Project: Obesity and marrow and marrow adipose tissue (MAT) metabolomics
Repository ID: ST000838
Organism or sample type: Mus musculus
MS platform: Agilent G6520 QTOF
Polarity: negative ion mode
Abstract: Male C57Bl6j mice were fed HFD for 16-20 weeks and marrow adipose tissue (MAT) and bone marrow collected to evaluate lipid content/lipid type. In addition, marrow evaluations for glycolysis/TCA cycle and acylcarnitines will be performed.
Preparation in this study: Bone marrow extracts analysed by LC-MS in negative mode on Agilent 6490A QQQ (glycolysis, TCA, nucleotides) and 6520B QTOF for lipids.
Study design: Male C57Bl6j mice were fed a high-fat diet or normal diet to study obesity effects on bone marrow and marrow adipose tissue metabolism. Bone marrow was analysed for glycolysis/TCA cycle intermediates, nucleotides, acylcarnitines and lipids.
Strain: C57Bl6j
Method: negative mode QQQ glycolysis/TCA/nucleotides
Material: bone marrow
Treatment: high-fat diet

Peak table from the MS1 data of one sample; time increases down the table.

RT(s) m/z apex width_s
535 874.681 3.1e3 46
535 918.646 2.1e3 83
535 944.627 1.8e3 39
535 898.660 1.4e3 8
535 899.622 1.4e3 6
535 1074.585 1.3e3 8
535 991.628 1.3e3 25
536 558.781 2.5e3 81
536 470.858 2.2e3 44
536 908.673 1.8e3 30
536 672.750 1.5e3 4
536 1159.550 1.4e3 16
536 968.633 1.4e3 10
537 492.825 3.5e3 170
537 866.654 1.9e3 85
537 510.852 1.8e3 106
537 943.630 1.5e3 32
537 919.630 1.4e3 47
537 852.699 1.4e3 5
537 1010.575 1.3e3 10
537 871.648 1.3e3 8
538 284.269 3.2e3 83
538 892.653 2.6e3 85
538 550.862 1.8e3 47
538 898.624 1.7e3 7
538 923.626 1.5e3 31
538 1188.538 1.5e3 16
538 912.659 1.4e3 16
538 1025.604 1.2e3 8
538 1084.583 1.2e3 11
538 906.674 1.2e3 8
539 680.726 2.6e3 11
539 838.659 1.9e3 33
539 842.656 1.6e3 28
539 900.644 1.4e3 24
539 953.605 1.4e3 26
539 1056.595 1.3e3 7
539 700.737 1.3e3 26
540 346.020 1.6e3 35
540 889.645 1.6e3 47
540 1022.627 1.5e3 30
540 1004.622 1.4e3 8
540 777.707 1.4e3 9
540 854.681 1.3e3 7
540 1124.568 1.3e3 7
540 306.029 1.2e3 10
541 510.934 1.7e3 35
541 444.901 1.6e3 73
541 470.938 1.4e3 8
541 817.680 1.4e3 17
541 614.896 1.3e3 19
541 614.814 1.3e3 4
541 1001.606 1.3e3 19
542 624.755 2.9e3 62
542 664.747 2.8e3 114
542 760.695 1.7e3 22
542 1052.593 1.6e3 21
542 1096.575 1.5e3 44
542 704.756 1.4e3 16
542 878.669 1.4e3 13
542 486.889 1.3e3 28
543 253.218 2.6e3 518
543 950.612 2.0e3 39
543 1086.591 1.7e3 45
543 888.644 1.7e3 32
543 686.786 1.7e3 9
543 534.816 1.6e3 27
543 948.624 1.6e3 17
543 947.619 1.5e3 8
544 720.727 2.8e3 28
544 786.686 2.7e3 89
544 494.822 2.1e3 179
544 802.709 1.7e3 16
544 972.609 1.4e3 8
544 806.690 1.2e3 4
545 874.673 2.9e3 34
545 280.977 2.4e3 61
545 870.648 2.2e3 50
545 844.648 2.2e3 113
545 990.615 2.1e3 29
545 810.708 2.0e3 33
545 1060.567 1.7e3 57
545 1160.538 1.3e3 13
545 1168.543 1.3e3 12
546 970.635 1.5e3 16
547 738.676 1.7e3 13
547 904.616 1.6e3 9
547 790.680 1.6e3 23
547 576.812 1.5e3 21
547 966.648 1.5e3 12
547 944.635 1.4e3 7
548 860.674 2.0e3 53
548 729.719 1.6e3 22
548 596.796 1.3e3 7
548 1158.520 1.3e3 36
548 1062.580 1.3e3 17
548 1064.584 1.2e3 13
548 706.725 1.2e3 9
549 574.816 2.1e3 51
549 435.954 1.6e3 32
549 119.034 1.4e3 59
549 1082.569 1.4e3 18
549 967.625 1.3e3 8
549 680.867 1.3e3 24
549 1022.637 1.3e3 8
550 813.665 1.8e3 27
550 896.638 1.7e3 18
550 789.671 1.4e3 52
550 614.812 1.4e3 8
550 255.108 1.3e3 15
551 460.823 2.2e3 24
551 616.743 2.0e3 37
551 992.614 1.7e3 63
551 1038.600 1.7e3 19
551 994.611 1.4e3 14
551 724.713 1.3e3 11
551 972.624 1.2e3 13
552 730.713 4.0e3 142
552 330.900 2.9e3 121
552 1030.606 1.4e3 26
552 404.884 1.4e3 9
552 476.859 1.4e3 50
552 944.622 1.3e3 15
552 1080.583 1.3e3 12
552 1034.576 1.2e3 15
553 542.829 1.5e3 28
553 736.675 1.3e3 23
554 616.751 2.3e3 6
554 606.785 1.9e3 16
554 632.705 1.6e3 8
554 865.649 1.5e3 30
554 444.823 1.2e3 7
555 818.691 1.8e3 26
555 896.629 1.7e3 33
555 1004.603 1.6e3 27
555 842.657 1.5e3 20
555 672.740 1.5e3 10
555 924.634 1.4e3 11
555 1090.574 1.3e3 19
556 936.633 1.6e3 33
556 966.619 1.5e3 28
556 912.645 1.3e3 5
556 953.603 1.3e3 20
557 195.059 2.0e3 6
557 954.604 1.7e3 70
557 255.109 1.6e3 15
557 674.699 1.5e3 8
557 787.688 1.4e3 9
557 1006.596 1.2e3 45
558 790.665 1.6e3 37
558 808.679 1.5e3 27
558 928.612 1.5e3 53
558 453.097 1.4e3 62
558 486.814 1.4e3 18
559 680.716 2.5e3 19
559 428.852 2.3e3 187
559 932.636 1.9e3 8
559 870.641 1.9e3 22
559 848.636 1.8e3 32
559 780.679 1.6e3 38
559 586.700 1.6e3 13
559 578.733 1.6e3 6
559 902.614 1.4e3 35
559 552.772 1.4e3 20
559 552.858 1.3e3 16
560 426.855 3.4e3 181
560 682.713 2.8e3 60
560 830.664 1.5e3 6
560 782.696 1.2e3 9
561 231.063 2.5e3 55
561 508.854 2.1e3 53
561 322.887 2.1e3 154
561 811.679 1.5e3 24
562 484.816 1.5e3 23
562 704.754 1.4e3 8
562 1174.497 1.4e3 13
562 814.668 1.3e3 28
562 1052.569 1.3e3 4
562 614.899 1.3e3 25
562 388.859 2.4e3 173
562 1040.583 1.4e3 7
562 640.797 1.4e3 7
562 656.748 1.3e3 37
562 908.664 1.2e3 9
563 845.643 1.7e3 49
563 840.654 1.7e3 25
563 1010.565 1.6e3 43
563 419.060 1.5e3 38
563 732.686 1.5e3 63
563 832.679 1.3e3 16
564 195.051 2.7e3 8
564 550.783 2.0e3 97
564 738.680 1.9e3 34
564 632.707 1.8e3 34
564 444.820 1.8e3 69
564 932.638 1.7e3 44
564 484.893 1.7e3 45
564 1156.542 1.5e3 9
564 600.773 1.5e3 25
564 732.695 1.4e3 6
